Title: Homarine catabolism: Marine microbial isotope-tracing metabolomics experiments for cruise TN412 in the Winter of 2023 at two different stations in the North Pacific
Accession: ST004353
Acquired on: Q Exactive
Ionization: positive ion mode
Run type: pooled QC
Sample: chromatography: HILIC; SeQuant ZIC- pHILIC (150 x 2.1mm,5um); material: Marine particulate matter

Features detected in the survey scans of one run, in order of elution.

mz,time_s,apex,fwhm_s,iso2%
244.935,486,4.7e4,22,-
329.280,486,4.6e4,26,-
107.071,486,4.3e4,5,-
67.042,486,3.3e4,7,-
396.037,486,3.3e4,11,-
61.040,487,3.5e5,167,-
183.077,488,1.4e5,18,-
222.134,488,1.0e5,19,-
105.045,488,6.4e4,10,-
223.096,488,4.9e4,8,-
118.154,488,4.0e4,10,-
354.099,488,4.0e4,22,-
242.150,490,1.9e5,15,-
155.054,490,1.5e5,9,-
274.057,490,1.4e5,107,-
133.072,490,1.0e5,11,-
124.004,490,4.0e4,18,-
356.191,490,3.7e4,17,-
171.138,490,3.4e4,13,-
115.095,490,3.2e4,9,-
150.027,491,3.4e4,50,-
199.169,492,3.9e4,17,-
152.047,493,5.5e4,77,-
98.985,493,3.2e4,30,-
277.088,494,4.3e4,11,-
140.107,494,3.8e4,47,-
89.108,494,3.6e4,46,-
157.097,494,1.6e5,16,-
152.057,494,1.5e5,13,-
399.109,494,6.8e4,29,-
268.104,494,5.4e4,20,-
228.232,494,4.0e4,36,-
117.066,495,3.5e5,4,-
125.071,495,3.4e5,4,-
113.071,495,3.4e5,4,-
152.082,495,3.2e5,4,-
166.098,495,2.7e5,4,-
128.082,495,2.7e5,4,-
114.066,495,2.4e5,5,-
138.066,495,2.3e5,5,-
139.098,495,2.3e5,5,-
165.114,495,2.2e5,4,-
127.087,495,2.0e5,4,-
108.056,495,2.0e5,4,-
89.071,495,2.0e5,4,-
100.051,495,1.9e5,5,-
176.093,495,1.9e5,4,-
111.092,495,1.9e5,4,-
109.076,495,1.9e5,4,-
232.119,495,1.9e5,5,-
153.077,495,1.8e5,5,-
195.088,495,1.5e5,4,-
139.087,495,1.4e5,9,-
233.113,495,1.3e5,5,-
135.066,495,1.3e5,5,-
144.077,495,1.2e5,5,-
195.124,495,1.1e5,5,-
129.066,495,1.0e5,5,-
166.108,495,1.0e5,9,-
99.092,495,1.0e5,5,-
87.092,495,1.0e5,4,-
96.056,495,9.1e4,5,-
231.135,495,8.9e4,5,-
123.055,495,8.1e4,5,-
228.124,495,6.2e4,5,-
186.124,495,5.5e4,12,-
96.045,495,5.5e4,5,-
206.140,495,5.2e4,7,-
117.102,495,4.8e4,7,-
93.045,495,4.2e4,10,-
103.051,495,4.1e4,12,-
246.145,495,3.6e4,5,-
196.081,495,3.5e4,7,-
105.068,495,3.5e4,11,-
159.030,497,3.9e4,8,-
133.032,498,6.1e4,15,-
186.039,499,1.6e5,17,-
130.050,500,2.4e5,14,-
164.057,501,3.5e5,18,-
150.058,501,2.5e5,16,-
313.143,501,4.3e4,20,-
193.021,501,3.2e4,10,-
140.082,502,3.5e5,4,-
137.082,502,3.0e5,4,-
102.067,502,1.9e5,5,-
136.087,502,1.9e5,5,-
123.067,502,1.8e5,5,-
151.098,502,1.8e5,7,-
126.066,502,1.6e5,4,-
117.066,502,1.5e5,4,-
179.093,502,1.4e5,5,-
149.082,502,1.3e5,7,-
154.098,502,1.2e5,8,-
164.093,502,1.2e5,4,-
138.066,502,1.1e5,4,-
152.082,502,1.1e5,6,-
114.067,502,1.0e5,4,-
95.044,503,7.1e4,44,-
128.071,505,4.3e4,18,-
146.081,505,4.0e4,20,-
